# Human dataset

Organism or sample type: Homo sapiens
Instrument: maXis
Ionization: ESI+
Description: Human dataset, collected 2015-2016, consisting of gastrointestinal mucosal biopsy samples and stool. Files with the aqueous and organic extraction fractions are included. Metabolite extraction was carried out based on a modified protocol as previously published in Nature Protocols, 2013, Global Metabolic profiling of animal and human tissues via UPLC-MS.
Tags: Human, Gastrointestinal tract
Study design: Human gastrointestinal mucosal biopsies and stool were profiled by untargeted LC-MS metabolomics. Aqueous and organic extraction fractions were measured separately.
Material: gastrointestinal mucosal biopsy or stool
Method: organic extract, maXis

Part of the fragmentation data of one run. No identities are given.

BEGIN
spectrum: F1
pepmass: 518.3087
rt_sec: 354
104.1042 | 30
146.9774 | 23
162.9417 | 2
176.9851 | 2
184.0681 | 4
313.2644 | 21
314.2677 | 5
415.2117 | 3
459.2356 | 100
460.2390 | 19
461.2401 | 3
478.3186 | 4
479.3184 | 2
518.3071 | 10
END

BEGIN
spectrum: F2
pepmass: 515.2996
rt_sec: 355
104.1041 | 39
105.1069 | 4
146.9779 | 20
162.9417 | 4
180.9521 | 4
184.0674 | 6
313.2643 | 30
314.2669 | 3
415.2115 | 4
459.2359 | 100
460.2385 | 8
478.3156 | 8
485.7611 | 3
515.3021 | 3
END

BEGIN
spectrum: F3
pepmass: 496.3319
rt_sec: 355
104.1050 | 40
105.1078 | 2
124.9967 | 17
166.0578 | 5
184.0704 | 100
185.0713 | 15
186.0727 | 2
258.1024 | 6
313.2648 | 11
314.2679 | 2
419.2426 | 2
478.3157 | 10
479.3187 | 2
496.3279 | 27
END

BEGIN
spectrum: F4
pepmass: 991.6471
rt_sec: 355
104.1043 | 12
184.0683 | 24
185.0701 | 1
478.3157 | 5
479.3181 | 1
496.3274 | 100
497.3295 | 24
498.3316 | 3
510.3389 | 1
991.6450 | 9
END

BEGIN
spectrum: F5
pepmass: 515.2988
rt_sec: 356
104.1042 | 44
124.9966 | 4
146.9770 | 19
162.9404 | 5
180.9514 | 4
184.0666 | 7
240.0932 | 4
313.2640 | 26
314.2651 | 3
449.1882 | 3
459.2352 | 100
460.2389 | 11
478.3137 | 12
515.2991 | 4
END

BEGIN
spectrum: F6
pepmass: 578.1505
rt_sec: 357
104.1032 | 25
111.0795 | 27
158.0338 | 33
162.9440 | 43
176.0371 | 30
184.0694 | 100
210.9626 | 52
240.0959 | 20
268.1407 | 21
276.1362 | 21
331.2011 | 31
437.1853 | 22
455.9697 | 23
534.2759 | 29
END

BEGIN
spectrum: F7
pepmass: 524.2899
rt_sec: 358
95.0859 | 7
98.9814 | 7
104.1043 | 7
111.1180 | 7
135.1128 | 13
149.1312 | 7
155.0068 | 23
173.0180 | 17
184.0689 | 19
265.2487 | 16
339.2829 | 100
340.2849 | 29
341.2855 | 8
352.2759 | 14
END

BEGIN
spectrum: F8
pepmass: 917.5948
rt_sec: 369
155.0088 | 9
216.0620 | 7
266.2823 | 15
284.2928 | 13
308.2889 | 9
339.2874 | 100
340.2896 | 20
419.2553 | 11
420.2852 | 8
438.2944 | 67
439.2994 | 15
462.2953 | 28
480.3066 | 75
481.3091 | 25
END

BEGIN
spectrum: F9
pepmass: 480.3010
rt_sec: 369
107.0832 | 4
109.0997 | 3
121.0986 | 4
135.1137 | 3
155.0074 | 6
173.0180 | 3
184.0685 | 3
216.0599 | 3
247.2366 | 3
265.2467 | 3
308.2888 | 21
309.2911 | 6
339.2831 | 100
340.2852 | 26
END

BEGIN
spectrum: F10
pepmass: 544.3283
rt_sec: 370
104.1045 | 29
105.1060 | 2
146.9790 | 18
176.9895 | 3
181.0155 | 3
184.0700 | 5
339.2812 | 22
340.2862 | 4
441.2263 | 4
485.2545 | 100
486.2569 | 30
487.2604 | 6
542.3167 | 2
544.3265 | 19
END

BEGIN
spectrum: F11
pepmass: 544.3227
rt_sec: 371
104.1041 | 28
146.9770 | 18
176.9851 | 2
184.0681 | 3
339.2788 | 16
340.2840 | 4
441.2260 | 2
475.2045 | 3
485.2495 | 100
486.2527 | 22
487.2570 | 5
504.3302 | 4
541.8146 | 2
544.3207 | 14
END

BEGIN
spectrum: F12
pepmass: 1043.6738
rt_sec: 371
104.1040 | 11
105.1074 | 1
184.0677 | 20
185.0715 | 1
258.1009 | 1
504.3304 | 5
505.3320 | 2
522.3411 | 100
523.3439 | 26
524.3453 | 6
536.3535 | 2
625.4368 | 2
1043.6732 | 12
END

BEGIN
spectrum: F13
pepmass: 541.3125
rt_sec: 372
104.1038 | 39
146.9763 | 24
184.0681 | 5
212.0458 | 3
240.0914 | 7
339.2783 | 23
340.2816 | 4
441.2259 | 4
475.2003 | 6
485.2501 | 100
486.2514 | 14
504.3301 | 11
505.3292 | 4
541.3135 | 5
END

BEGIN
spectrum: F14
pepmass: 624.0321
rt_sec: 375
289.9414 | 1
331.9514 | 2
393.9694 | 3
413.9737 | 2
415.9706 | 2
455.9851 | 3
475.9912 | 3
477.9874 | 5
540.0037 | 12
541.0068 | 2
558.0137 | 4
622.0282 | 100
624.0316 | 2
END

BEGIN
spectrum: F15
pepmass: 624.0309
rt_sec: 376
289.9406 | 1
331.9525 | 2
393.9680 | 3
413.9753 | 2
415.9697 | 2
455.9855 | 2
457.9788 | 1
475.9922 | 3
477.9873 | 5
540.0042 | 12
541.0069 | 1
558.0146 | 4
622.0283 | 100
624.0306 | 2
END

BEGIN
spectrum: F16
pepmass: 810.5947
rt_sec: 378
124.9966 | 4
146.9814 | 11
184.0727 | 100
185.0761 | 9
395.3080 | 4
522.3541 | 4
603.5297 | 4
625.5121 | 6
626.5052 | 10
627.5164 | 6
749.5156 | 8
750.4995 | 6
808.5774 | 14
810.5993 | 5
END

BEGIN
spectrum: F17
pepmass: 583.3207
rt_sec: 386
95.0638 | 9
98.9829 | 17
109.0260 | 9
109.1007 | 10
155.0102 | 100
165.1625 | 11
184.0708 | 32
243.0268 | 15
267.2637 | 15
341.3024 | 47
412.3154 | 12
421.2734 | 12
429.3190 | 9
558.0092 | 22
END

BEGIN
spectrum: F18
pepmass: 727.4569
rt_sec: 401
137.0983 | 2
184.0717 | 5
219.2065 | 2
255.1474 | 2
294.2311 | 2
335.1776 | 3
337.2715 | 4
339.2889 | 3
419.1825 | 3
455.1592 | 2
515.2769 | 2
525.7573 | 2
621.8111 | 2
727.4575 | 100
END

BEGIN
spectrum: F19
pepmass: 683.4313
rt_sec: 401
126.0068 | 2
140.0660 | 3
155.0949 | 2
184.0708 | 5
185.0559 | 2
185.0809 | 3
223.0194 | 2
291.2416 | 3
331.1683 | 3
506.3680 | 2
565.4580 | 2
586.3170 | 2
622.0331 | 2
683.4305 | 100
END

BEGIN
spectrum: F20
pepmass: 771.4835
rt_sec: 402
102.0644 | 2
124.9997 | 2
139.9195 | 2
167.1174 | 2
184.0718 | 17
185.0725 | 2
405.1622 | 3
456.1630 | 3
584.0618 | 2
596.6819 | 2
627.5311 | 2
628.5333 | 2
630.5485 | 5
771.4830 | 100
END

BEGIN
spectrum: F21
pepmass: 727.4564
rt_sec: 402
95.0910 | 2
184.0718 | 4
203.1799 | 2
292.2305 | 2
337.2680 | 2
339.2904 | 2
408.2610 | 2
417.2910 | 2
455.1545 | 3
469.2853 | 2
495.7783 | 2
502.3326 | 2
564.7445 | 2
727.4572 | 100
END

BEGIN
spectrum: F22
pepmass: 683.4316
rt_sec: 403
151.1105 | 1
183.1060 | 1
184.0721 | 4
243.1180 | 1
355.2406 | 1
365.2990 | 1
375.2205 | 2
383.2332 | 2
482.3360 | 1
491.7367 | 1
538.2339 | 1
601.7910 | 1
622.0294 | 2
683.4309 | 100
END

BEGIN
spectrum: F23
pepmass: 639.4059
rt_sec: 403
156.0766 | 2
184.0711 | 7
184.1107 | 2
271.1509 | 2
296.1333 | 2
328.1907 | 4
341.2971 | 2
375.1960 | 2
477.2256 | 4
478.2253 | 2
481.2104 | 2
520.2624 | 3
553.3060 | 2
639.4056 | 100
END

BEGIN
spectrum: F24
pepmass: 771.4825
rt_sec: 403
177.1094 | 4
184.0713 | 38
185.0758 | 4
274.2967 | 4
291.2368 | 5
307.3024 | 5
341.2998 | 6
342.3104 | 7
367.0829 | 4
413.2055 | 5
538.3104 | 5
629.5482 | 11
630.5498 | 5
771.4813 | 100
END

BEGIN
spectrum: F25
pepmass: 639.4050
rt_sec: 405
184.0710 | 7
185.0762 | 1
186.0794 | 1
230.1062 | 1
248.2094 | 1
271.9821 | 1
328.1913 | 2
341.3011 | 2
426.0626 | 1
478.3279 | 2
504.3481 | 1
553.2939 | 2
602.0172 | 1
639.4063 | 100
END

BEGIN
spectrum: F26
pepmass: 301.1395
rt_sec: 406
112.0155 | 13
118.9215 | 29
124.9981 | 13
136.9299 | 100
153.1281 | 15
154.9383 | 84
174.9459 | 17
184.0717 | 16
186.0279 | 13
190.9592 | 13
192.9581 | 19
193.1255 | 19
210.9636 | 24
228.9798 | 27
END

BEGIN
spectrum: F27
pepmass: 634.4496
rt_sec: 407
133.0856 | 93
147.0806 | 24
165.0920 | 23
177.1117 | 50
184.0710 | 56
209.1127 | 24
247.2026 | 77
273.2172 | 20
291.2291 | 100
292.2315 | 20
335.2582 | 20
491.2794 | 24
617.4203 | 37
634.4548 | 41
END

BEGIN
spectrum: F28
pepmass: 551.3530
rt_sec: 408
104.1069 | 2
155.0085 | 2
184.0725 | 9
199.0939 | 2
293.2797 | 2
367.3191 | 15
368.3203 | 2
380.3125 | 2
425.2106 | 2
465.2453 | 2
489.2822 | 3
506.3581 | 4
524.3676 | 4
551.3542 | 100
END

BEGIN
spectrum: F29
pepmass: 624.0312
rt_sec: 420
331.9529 | 2
351.9587 | 1
393.9687 | 3
413.9754 | 2
415.9706 | 2
455.9861 | 3
457.9833 | 1
475.9909 | 3
477.9876 | 5
540.0040 | 11
541.0068 | 2
558.0146 | 4
622.0284 | 100
624.0323 | 2
END

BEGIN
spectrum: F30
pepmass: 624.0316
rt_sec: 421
289.9418 | 1
331.9503 | 2
351.9593 | 1
393.9696 | 3
413.9747 | 2
415.9705 | 2
455.9849 | 2
475.9911 | 3
477.9881 | 5
540.0045 | 11
541.0070 | 1
558.0143 | 4
622.0282 | 100
624.0300 | 3
END
